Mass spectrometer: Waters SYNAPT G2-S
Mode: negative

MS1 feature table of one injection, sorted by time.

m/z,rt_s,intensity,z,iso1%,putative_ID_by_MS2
145.062,273,8.6e3,-,-,
385.185,273,7.7e3,1,20,
368.079,273,4.9e3,-,-,
327.144,273,2.2e3,-,-,
285.134,273,2.0e3,-,-,
405.175,278,1.3e5,1,17,
347.166,278,1.9e4,-,-,
427.158,278,1.8e4,-,-,
485.165,278,1.2e4,-,-,
361.186,278,3.5e3,-,-,
445.206,278,2.6e3,-,-,
227.129,278,2.0e3,-,-,
349.201,278,1.9e3,-,-,
201.023,281,1.2e4,-,-,
425.145,281,3.2e3,-,-,
385.148,281,2.4e3,1,21,
425.180,281,1.9e3,-,-,
217.017,286,7.6e3,-,-,C8H9O5S-
320.194,286,5.1e3,-,-,
345.155,290,7.0e5,1,14,C16H25O8-
429.194,290,8.6e3,1,22,
549.232,290,2.9e3,-,-,
617.102,290,2.6e3,-,-,
413.141,293,7.2e4,1,17,
389.090,293,3.5e4,-,-,
481.129,293,1.0e4,1,21,
411.071,293,5.6e3,-,-,
549.116,293,5.5e3,-,-,
429.109,293,3.9e3,-,-,
433.207,293,3.3e3,1,19,
385.168,293,3.3e3,-,-,
403.113,293,2.7e3,-,-,
393.238,293,2.2e3,1,27,
199.097,293,2.2e3,-,-,
329.069,298,3.8e3,-,-,
383.169,298,2.8e3,1,21,
183.103,298,2.5e3,-,-,
381.137,301,5.2e3,-,-,
387.165,301,4.7e3,1,17,
283.117,301,2.0e3,-,-,
399.130,301,1.9e3,-,-,
425.180,306,2.6e4,1,23,
513.233,306,4.5e3,-,-,
263.005,306,4.4e3,-,-,
185.119,306,3.7e3,-,-,
411.126,306,1.9e3,-,-,
345.155,309,1.2e5,1,14,
413.141,309,1.6e4,1,20,
243.124,309,1.2e4,-,-,
455.153,309,8.1e3,-,-,
265.106,309,6.0e3,-,-,
229.017,309,2.6e3,-,-,
481.129,309,2.6e3,-,-,
361.149,309,2.3e3,1,12,
549.115,309,2.3e3,-,-,
499.084,314,8.9e3,1,25,
263.128,314,6.3e3,-,-,
477.102,318,2.5e4,1,26,C22H21O12-
437.108,321,1.5e4,-,-,
342.101,321,5.4e3,-,-,
211.097,321,3.6e3,-,-,
239.902,321,1.9e3,-,-,
509.237,326,1.5e4,-,-,
405.175,326,5.6e3,-,-,
174.956,326,4.3e3,-,-,
112.986,326,4.2e3,-,-,
285.043,326,3.3e3,-,-,
145.931,326,2.5e3,-,-,
481.243,326,2.5e3,-,-,
409.186,329,9.1e3,-,-,
199.097,329,4.5e3,-,-,
221.079,329,3.7e3,1,15,
273.170,329,2.9e3,-,-,
383.170,329,2.3e3,-,-,
274.111,329,2.1e3,-,-,
473.144,334,2.0e4,-,-,
541.263,334,2.7e3,-,-,
185.118,334,2.4e3,-,-,
217.017,334,2.3e3,-,-,
355.138,334,1.9e3,-,-,
439.160,337,5.2e5,1,19,C21H27O10-
461.141,337,1.1e5,1,19,
339.107,337,4.3e4,-,-,
407.094,337,9.3e3,-,-,
383.134,337,1.8e3,-,-,
377.180,342,5.5e3,-,-,
163.076,342,3.5e3,-,-,
399.163,342,1.9e3,-,-,
243.033,346,9.9e4,-,-,C10H11O5S-
400.142,346,6.7e3,1,34,
385.110,346,4.2e3,-,-,
369.118,346,3.7e3,-,-,
347.170,349,1.1e5,1,15,
415.157,349,1.6e4,-,-,
317.123,349,1.0e4,-,-,
345.155,349,1.0e4,1,17,
383.169,349,7.1e3,-,-,
413.142,349,2.2e3,-,-,
451.158,349,1.7e3,-,-,
283.118,354,3.3e4,-,-,C14H19O6-
452.191,357,5.9e4,-,-,
199.097,357,2.5e4,-,-,C10H15O4-
411.201,357,1.9e4,1,23,
477.233,357,1.9e4,-,-,
429.211,357,1.5e4,1,19,
443.174,357,6.8e3,-,-,
499.215,357,4.5e3,-,-,
449.202,357,2.9e3,-,-,
479.189,357,2.8e3,-,-,
403.159,357,2.4e3,-,-,
541.263,362,5.6e5,1,25,
495.222,362,5.8e4,-,-,
609.250,362,3.9e4,-,-,
439.160,362,3.5e4,1,20,
183.102,362,1.4e4,-,-,
281.103,362,8.4e3,-,-,
579.240,362,6.5e3,-,-,
507.146,362,4.8e3,-,-,
387.184,362,4.7e3,-,-,
446.209,362,4.6e3,-,-,
407.191,362,4.6e3,1,29,
448.160,362,3.8e3,-,-,
269.176,362,3.8e3,-,-,
237.113,362,2.7e3,-,-,
443.190,362,2.4e3,1,29,
274.111,362,2.4e3,-,-,
361.150,362,2.2e3,-,-,
503.190,366,1.1e5,-,-,
453.175,366,9.1e4,1,21,
201.113,366,7.1e3,-,-,
263.128,366,3.6e3,-,-,
429.193,366,3.0e3,-,-,
445.205,366,2.5e3,-,-,
383.152,371,2.3e4,-,-,C19H27O6S-
537.232,371,1.8e4,1,26,
387.201,371,1.5e4,-,-,
431.191,371,1.3e4,1,20,
464.301,371,1.2e4,-,-,
363.165,371,7.3e3,-,-,
377.181,371,6.0e3,-,-,
320.150,371,4.3e3,-,-,
246.075,371,4.0e3,2,28,
527.284,371,3.9e3,-,-,
539.249,374,4.8e5,1,25,
607.236,374,1.9e4,-,-,
505.264,374,1.2e4,-,-,
431.227,374,5.8e3,1,12,
447.222,374,3.8e3,-,-,
179.108,374,3.7e3,-,-,
269.139,374,3.0e3,-,-,
223.096,374,2.7e3,-,-,
399.184,374,2.0e3,-,-,
411.163,374,1.9e3,-,-,
344.156,374,1.9e3,-,-,
525.269,378,2.9e4,1,31,
231.033,378,2.9e4,-,-,
385.168,378,2.1e4,1,20,
327.144,378,1.7e4,1,20,
425.180,378,1.7e4,-,-,
509.237,378,1.4e4,1,34,
483.258,378,6.4e3,-,-,
155.108,378,5.8e3,-,-,
548.306,378,3.7e3,-,-,
503.249,378,3.5e3,-,-,
593.256,378,3.2e3,-,-,
405.176,378,2.9e3,-,-,
267.124,378,2.3e3,-,-,
395.132,378,2.1e3,-,-,
387.165,383,1.2e5,1,17,
433.207,383,8.8e4,1,18,C20H33O10-
453.175,383,3.6e4,1,23,
213.113,383,2.3e4,-,-,
455.188,383,1.6e4,1,21,
273.170,383,1.2e4,1,16,
455.152,383,7.5e3,-,-,
385.149,383,3.8e3,-,-,
521.163,383,3.7e3,-,-,
169.124,383,3.4e3,-,-,
521.239,383,1.8e3,-,-,
352.085,386,2.3e5,1,15,C16H18NO6S-
481.243,386,1.4e5,1,24,C25H37O9-
272.129,386,5.0e4,-,-,C16H18NO3-
511.253,386,4.3e4,1,26,
437.180,386,2.4e4,-,-,
341.124,386,1.7e4,1,15,
165.092,386,1.3e4,-,-,
549.230,386,9.7e3,1,36,
523.253,386,8.8e3,1,38,
409.111,386,5.6e3,-,-,
193.090,386,4.7e3,-,-,
581.295,386,4.6e3,-,-,
377.217,386,4.5e3,1,19,
233.080,386,3.0e3,-,-,
359.170,386,2.8e3,-,-,
469.170,386,2.2e3,-,-,
581.257,386,1.8e3,-,-,
445.187,386,1.7e3,-,-,
343.139,391,2.2e5,1,13,
175.025,391,4.1e4,1,6,
113.024,391,3.1e4,1,5,
411.126,391,3.0e4,1,19,
389.181,391,1.1e4,1,21,
325.128,391,1.1e4,-,-,
624.336,391,7.9e3,-,-,
497.238,391,6.0e3,-,-,
407.279,391,5.1e3,-,-,
511.290,391,5.0e3,-,-,
183.103,391,4.4e3,-,-,
477.212,391,4.0e3,-,-,
265.144,391,3.5e3,-,-,
131.035,391,2.7e3,-,-,
479.115,391,2.5e3,-,-,
133.014,391,2.4e3,-,-,
162.023,391,2.2e3,-,-,
403.196,391,2.0e3,1,30,
479.227,394,1.2e5,1,23,
640.332,394,4.7e4,-,-,
505.264,394,1.9e4,1,29,
229.144,394,1.2e4,-,-,
547.214,394,7.7e3,1,32,
331.139,394,4.8e3,-,-,
527.279,394,4.5e3,1,25,
314.142,394,3.7e3,-,-,
211.134,394,3.1e3,-,-,
427.160,394,3.0e3,-,-,
373.186,394,3.0e3,-,-,
385.186,394,2.9e3,-,-,
317.160,394,2.3e3,-,-,
415.197,399,2.3e4,1,24,
509.275,399,1.4e4,-,-,
319.139,399,9.6e3,-,-,
429.176,399,8.9e3,-,-,
507.221,399,6.3e3,1,34,
215.129,399,5.9e3,-,-,
367.212,399,2.9e3,-,-,
567.279,399,2.4e3,-,-,
565.301,403,6.2e4,1,29,
329.160,403,5.7e4,1,16,
441.175,403,1.1e4,1,23,
415.216,403,1.1e4,-,-,
463.233,403,9.4e3,-,-,
300.127,403,7.6e3,-,-,
527.247,403,7.3e3,1,19,
397.147,403,5.6e3,-,-,
459.223,403,5.5e3,1,33,
413.180,403,4.1e3,1,25,
281.142,403,4.0e3,-,-,
409.185,403,2.5e3,-,-,
643.370,403,2.2e3,-,-,
375.148,403,1.9e3,-,-,
365.124,403,1.8e3,-,-,
428.176,403,1.7e3,-,-,
435.222,406,1.9e4,-,-,
526.247,406,1.3e4,-,-,
427.197,406,7.7e3,1,23,
583.311,406,7.1e3,-,-,
532.311,406,6.3e3,-,-,
592.348,406,6.2e3,-,-,
225.113,406,5.2e3,-,-,
457.206,406,4.7e3,1,20,
405.212,406,2.2e3,-,-,
577.262,406,1.9e3,1,29,
391.233,406,1.8e3,-,-,
462.285,411,2.1e4,1,24,
227.129,411,1.1e4,-,-,
297.182,411,1.0e4,-,-,
367.139,411,8.3e3,-,-,
481.206,411,7.7e3,1,29,
467.264,411,4.2e3,-,-,
419.191,411,3.1e3,-,-,
349.202,411,2.9e3,-,-,
611.343,411,2.5e3,1,49,
333.207,411,2.0e3,-,-,
331.176,415,9.2e5,1,13,C16H27O7-
495.223,415,1.2e5,-,-,C25H35O10-
446.290,415,8.6e4,-,-,
399.163,415,4.9e4,-,-,
469.226,415,1.7e4,-,-,
568.320,415,1.6e4,-,-,
511.217,415,1.2e4,-,-,
298.145,415,8.0e3,-,-,
493.243,415,7.5e3,-,-,
280.622,415,7.4e3,2,38,
514.277,415,6.8e3,1,41,
431.099,415,4.7e3,-,-,
353.200,415,4.1e3,1,21,
625.358,415,3.0e3,-,-,
313.166,415,3.0e3,-,-,
499.291,415,2.8e3,-,-,
497.202,415,2.3e3,-,-,
511.291,420,2.0e5,1,25,
367.158,420,4.8e4,1,20,
624.338,420,4.6e4,1,34,
417.212,420,3.1e4,1,22,
345.155,420,2.4e4,-,-,
389.181,420,9.9e3,-,-,
463.233,420,9.7e3,1,25,
464.301,420,6.5e3,-,-,
413.142,420,5.9e3,-,-,
439.195,420,5.4e3,1,26,
343.176,420,5.4e3,1,22,
441.212,420,3.8e3,-,-,
287.612,420,3.6e3,2,34,
497.275,420,3.3e3,1,35,
443.228,420,2.3e3,-,-,
528.263,423,8.1e4,1,27,C26H42NO8S-
465.137,423,6.0e4,-,-,
550.244,423,1.4e4,1,35,
461.238,423,1.0e4,-,-,
238.077,423,7.2e3,2,26,
495.258,423,7.0e3,1,32,
279.124,423,6.5e3,-,-,
391.196,423,5.0e3,-,-,
193.035,423,4.9e3,-,-,
627.374,423,4.2e3,-,-,
445.243,423,2.4e3,-,-,
483.221,423,2.3e3,-,-,
465.249,428,4.5e5,1,23,C25H37O8-
413.218,428,7.7e4,1,21,
533.235,428,3.9e4,-,-,
455.228,428,6.4e3,1,24,
245.067,428,3.6e3,2,30,
241.144,428,1.9e3,-,-,
457.168,428,1.7e3,-,-,
565.300,431,8.2e3,-,-,
345.191,431,5.9e3,1,15,
487.254,431,5.3e3,1,30,
405.263,431,4.5e3,-,-,
353.233,431,2.0e3,-,-,
369.174,435,2.9e5,1,18,
471.241,435,7.9e4,1,25,
224.062,435,1.4e4,2,23,
517.297,435,7.6e3,-,-,
463.254,435,3.5e3,-,-,
333.191,435,2.7e3,1,16,
563.283,435,2.4e3,-,-,
357.191,435,2.1e3,-,-,
446.290,440,5.0e5,1,25,C26H40NO5-
514.277,440,5.7e4,1,30,C27H41NNaO7-
489.269,440,1.2e4,1,24,
611.378,440,7.6e3,1,39,
607.347,440,6.2e3,-,-,
511.254,440,5.5e3,-,-,
419.228,440,4.7e3,1,15,
183.139,440,3.2e3,-,-,
347.206,440,3.1e3,1,13,
225.061,440,2.2e3,-,-,
468.266,440,1.8e3,1,44,
567.316,443,4.1e4,1,31,
589.298,443,9.5e3,-,-,
315.181,443,4.5e3,-,-,
431.227,443,3.7e3,-,-,
359.171,443,2.2e3,-,-,
255.160,443,1.9e3,-,-,
493.279,448,8.6e3,-,-,
243.160,448,5.4e3,-,-,
471.257,448,2.6e3,-,-,
463.194,448,2.4e3,-,-,
359.207,448,2.2e3,1,28,
512.267,452,1.0e5,1,28,C26H43NO7S [M-H]-
395.206,452,1.8e4,1,23,
453.212,452,7.1e3,-,-,
411.201,452,6.2e3,-,-,
535.252,452,5.4e3,-,-,
477.260,452,4.3e3,-,-,
227.129,452,2.2e3,-,-,
381.227,456,3.0e3,1,14,
361.222,456,2.2e3,-,-,
397.224,460,1.8e4,1,22,
465.210,460,2.1e3,1,33,
223.133,463,1.5e4,-,-,
279.613,463,2.3e3,2,37,
325.183,468,3.4e4,1,18,C18H29O3S-
293.178,468,1.4e4,1,18,
315.253,468,2.3e3,-,-,
288.619,471,5.7e3,2,39,
393.170,471,2.1e3,1,19,
441.252,476,1.5e4,1,22,
385.222,476,2.1e3,-,-,
411.201,480,3.0e3,-,-,
485.278,488,1.2e4,1,25,
447.238,491,3.9e3,-,-,
529.304,496,9.9e3,1,27,
455.246,499,1.2e4,1,27,
449.253,504,1.5e4,-,-,
573.330,504,6.7e3,1,34,
617.355,507,5.4e3,1,36,
661.381,512,3.2e3,-,-,
573.180,512,3.2e3,-,-,
705.406,512,2.5e3,1,32,
233.155,516,5.7e3,-,-,
749.432,516,1.8e3,1,41,
371.243,527,3.1e3,-,-,
299.259,552,2.0e4,1,21,
367.246,552,3.3e3,-,-,
265.148,552,2.8e3,-,-,
339.199,555,2.6e4,1,20,
307.194,568,2.2e3,-,-,
194.906,568,2.0e3,-,-,
116.929,572,1.9e4,-,-,
